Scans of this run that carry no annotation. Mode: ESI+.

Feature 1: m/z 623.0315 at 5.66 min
269.9222 Th, 50
287.9328 Th, 61
289.9286 Th, 79
290.9143 Th, 46
291.9239 Th, 46
329.9463 Th, 52
331.9417 Th, 122
333.9393 Th, 57
351.9499 Th, 100
353.9454 Th, 45
373.9559 Th, 47
393.9631 Th, 255
413.9706 Th, 172
415.9652 Th, 141
455.9814 Th, 223
457.9796 Th, 60
475.9893 Th, 255
477.9846 Th, 402
540.0034 Th, 1000
541.0067 Th, 99
558.0151 Th, 313
623.0312 Th, 821

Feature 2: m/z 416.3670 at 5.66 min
88.0399 Th, 44
114.0605 Th, 106
132.0733 Th, 782
133.0759 Th, 68
150.0872 Th, 67
311.2816 Th, 1000
312.2849 Th, 228
416.3663 Th, 181

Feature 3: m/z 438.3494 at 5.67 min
114.0586 Th, 26
132.0734 Th, 594
133.0773 Th, 93
183.1273 Th, 41
326.1995 Th, 31
398.2376 Th, 44
436.2749 Th, 26
438.3493 Th, 1000

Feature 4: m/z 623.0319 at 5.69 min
289.9290 Th, 56
290.9126 Th, 48
329.9463 Th, 48
331.9426 Th, 114
333.9375 Th, 43
351.9500 Th, 80
353.9457 Th, 60
373.9565 Th, 45
393.9622 Th, 223
413.9704 Th, 144
415.9660 Th, 129
455.9816 Th, 187
457.9785 Th, 68
475.9890 Th, 244
477.9847 Th, 391
540.0034 Th, 1000
541.0056 Th, 94
558.0146 Th, 330
623.0310 Th, 886

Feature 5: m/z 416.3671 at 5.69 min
114.0608 Th, 91
132.0730 Th, 620
133.0760 Th, 91
150.0876 Th, 57
251.0298 Th, 44
283.2502 Th, 54
311.2821 Th, 1000
312.2839 Th, 256
416.3667 Th, 185

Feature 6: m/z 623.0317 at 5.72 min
269.9216 Th, 47
289.9291 Th, 58
331.9423 Th, 113
351.9497 Th, 86
353.9467 Th, 46
373.9573 Th, 50
393.9628 Th, 206
413.9696 Th, 158
415.9656 Th, 130
455.9821 Th, 202
457.9783 Th, 58
475.9887 Th, 202
477.9848 Th, 365
540.0037 Th, 1000
541.0049 Th, 86
558.0146 Th, 311
623.0314 Th, 810

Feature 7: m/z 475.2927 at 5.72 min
251.0305 Th, 1000
252.0345 Th, 175
307.0959 Th, 921
308.1004 Th, 229
309.1030 Th, 43
363.1623 Th, 607
364.1656 Th, 212

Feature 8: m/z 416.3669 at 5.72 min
114.0608 Th, 94
132.0734 Th, 721
133.0770 Th, 53
150.0864 Th, 88
311.2820 Th, 1000
312.2863 Th, 220
416.3665 Th, 192

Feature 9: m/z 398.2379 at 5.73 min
197.1715 Th, 51
283.2513 Th, 63
297.2645 Th, 120
398.2351 Th, 1000

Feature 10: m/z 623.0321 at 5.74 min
125.9618 Th, 42
269.9222 Th, 46
289.9288 Th, 66
290.9149 Th, 46
291.9262 Th, 44
331.9421 Th, 126
351.9509 Th, 96
393.9624 Th, 228
413.9723 Th, 125
415.9649 Th, 147
455.9834 Th, 193
457.9789 Th, 72
475.9897 Th, 220
477.9852 Th, 363
540.0040 Th, 1000
541.0081 Th, 97
558.0139 Th, 319
623.0311 Th, 830

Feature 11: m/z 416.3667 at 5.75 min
88.0400 Th, 75
114.0596 Th, 104
132.0733 Th, 923
133.0775 Th, 94
150.0853 Th, 76
311.2824 Th, 1000
312.2857 Th, 350
416.3675 Th, 216

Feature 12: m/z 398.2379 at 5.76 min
283.2485 Th, 214
297.2685 Th, 141
340.3519 Th, 100
398.2368 Th, 1000

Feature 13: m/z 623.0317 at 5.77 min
269.9211 Th, 50
289.9304 Th, 58
290.9144 Th, 54
291.9269 Th, 44
331.9436 Th, 110
333.9368 Th, 43
351.9499 Th, 81
353.9457 Th, 52
393.9621 Th, 226
395.9576 Th, 55
413.9696 Th, 133
415.9656 Th, 145
455.9830 Th, 198
457.9788 Th, 61
475.9893 Th, 251
477.9852 Th, 363
540.0040 Th, 1000
541.0073 Th, 101
558.0148 Th, 353
623.0312 Th, 885

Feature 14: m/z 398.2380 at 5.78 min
171.0962 Th, 226
283.2507 Th, 474
398.2374 Th, 1000

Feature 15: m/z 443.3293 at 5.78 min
116.0369 Th, 42
140.0411 Th, 31
185.1394 Th, 34
301.1027 Th, 47
309.2660 Th, 110
310.2661 Th, 31
323.2842 Th, 47
443.3290 Th, 1000

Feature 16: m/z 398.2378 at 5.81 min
139.0584 Th, 155
283.2466 Th, 328
311.2805 Th, 1000
398.2372 Th, 995

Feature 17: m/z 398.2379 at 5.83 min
283.2520 Th, 62
311.2812 Th, 1000
312.2853 Th, 103
340.3464 Th, 47
398.2386 Th, 437

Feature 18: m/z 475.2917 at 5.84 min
229.1364 Th, 42
231.1287 Th, 45
251.0295 Th, 1000
252.0368 Th, 160
307.0969 Th, 931
308.0995 Th, 239
363.1629 Th, 713
364.1676 Th, 286

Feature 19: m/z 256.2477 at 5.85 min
70.0245 Th, 54
88.0420 Th, 109
95.0507 Th, 61
102.0589 Th, 123
130.9733 Th, 52
256.2479 Th, 1000

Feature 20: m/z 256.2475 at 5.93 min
74.0220 Th, 44
88.0418 Th, 68
102.0576 Th, 126
195.0911 Th, 54
256.2476 Th, 1000

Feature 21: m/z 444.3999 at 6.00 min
311.2817 Th, 1000
312.2855 Th, 257
325.2998 Th, 102
444.3993 Th, 95

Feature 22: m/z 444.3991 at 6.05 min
311.2820 Th, 1000
312.2845 Th, 235
325.2993 Th, 109
326.3029 Th, 56
444.3985 Th, 61

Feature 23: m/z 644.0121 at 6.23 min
283.2506 Th, 85
311.2844 Th, 73
326.1997 Th, 52
640.3940 Th, 65
641.4085 Th, 1000
642.4135 Th, 621
644.0181 Th, 79

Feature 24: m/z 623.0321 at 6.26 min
125.9618 Th, 56
269.9218 Th, 46
287.9328 Th, 51
289.9297 Th, 82
290.9150 Th, 61
291.9252 Th, 58
331.9421 Th, 136
351.9493 Th, 91
353.9470 Th, 58
373.9564 Th, 51
393.9636 Th, 263
395.9601 Th, 55
413.9698 Th, 167
415.9669 Th, 136
455.9828 Th, 192
457.9785 Th, 53
475.9901 Th, 260
477.9855 Th, 377
540.0042 Th, 1000
541.0050 Th, 104
558.0166 Th, 338
623.0312 Th, 817

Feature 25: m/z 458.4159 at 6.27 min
339.3163 Th, 1000
340.3190 Th, 416
341.3204 Th, 45
458.4128 Th, 136

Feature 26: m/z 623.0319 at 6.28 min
269.9211 Th, 56
287.9338 Th, 45
289.9300 Th, 77
290.9142 Th, 61
291.9245 Th, 40
331.9425 Th, 133
351.9511 Th, 86
353.9470 Th, 42
373.9552 Th, 53
393.9636 Th, 255
395.9590 Th, 43
413.9695 Th, 145
415.9662 Th, 143
455.9822 Th, 191
457.9784 Th, 80
475.9897 Th, 228
477.9849 Th, 379
478.9850 Th, 50
540.0034 Th, 1000
541.0066 Th, 91
558.0142 Th, 337
623.0306 Th, 800

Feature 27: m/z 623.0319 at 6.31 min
269.9223 Th, 50
289.9309 Th, 69
290.9133 Th, 45
291.9255 Th, 48
329.9473 Th, 48
331.9425 Th, 126
333.9381 Th, 54
351.9503 Th, 96
353.9456 Th, 50
373.9579 Th, 53
393.9625 Th, 262
395.9609 Th, 50
413.9701 Th, 178
415.9654 Th, 150
455.9828 Th, 225
457.9773 Th, 75
475.9903 Th, 259
477.9844 Th, 416
540.0037 Th, 1000
541.0057 Th, 103
558.0140 Th, 346
623.0314 Th, 835

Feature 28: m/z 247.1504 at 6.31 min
98.0266 Th, 56
120.0500 Th, 169
124.0570 Th, 1000
148.0613 Th, 234
154.0476 Th, 221
165.0930 Th, 70

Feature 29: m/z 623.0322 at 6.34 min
125.9623 Th, 47
269.9222 Th, 48
287.9347 Th, 48
289.9294 Th, 74
290.9138 Th, 48
331.9429 Th, 129
333.9392 Th, 43
351.9499 Th, 102
353.9485 Th, 52
393.9635 Th, 259
395.9599 Th, 45
413.9693 Th, 144
415.9669 Th, 141
455.9829 Th, 203
457.9791 Th, 69
475.9899 Th, 251
477.9854 Th, 396
478.9829 Th, 44
540.0038 Th, 1000
541.0070 Th, 86
558.0138 Th, 303
623.0322 Th, 798

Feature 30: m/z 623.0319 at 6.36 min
269.9228 Th, 56
287.9339 Th, 52
289.9297 Th, 91
290.9127 Th, 56
291.9258 Th, 41
331.9436 Th, 130
333.9377 Th, 48
351.9501 Th, 86
353.9460 Th, 56
373.9545 Th, 47
393.9637 Th, 235
395.9601 Th, 41
413.9691 Th, 155
415.9661 Th, 158
455.9822 Th, 197
457.9788 Th, 65
475.9889 Th, 253
477.9844 Th, 392
540.0036 Th, 1000
541.0060 Th, 86
558.0144 Th, 314
623.0311 Th, 826

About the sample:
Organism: Staphylococcus sp.
MS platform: impact HD
Run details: extract: SPE HLB, 100% MeOH elution; medium: TSB; material: culture extract of skin isolate; setting: human skin isolate
Data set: Human Skin Microbiome Isolates
Repository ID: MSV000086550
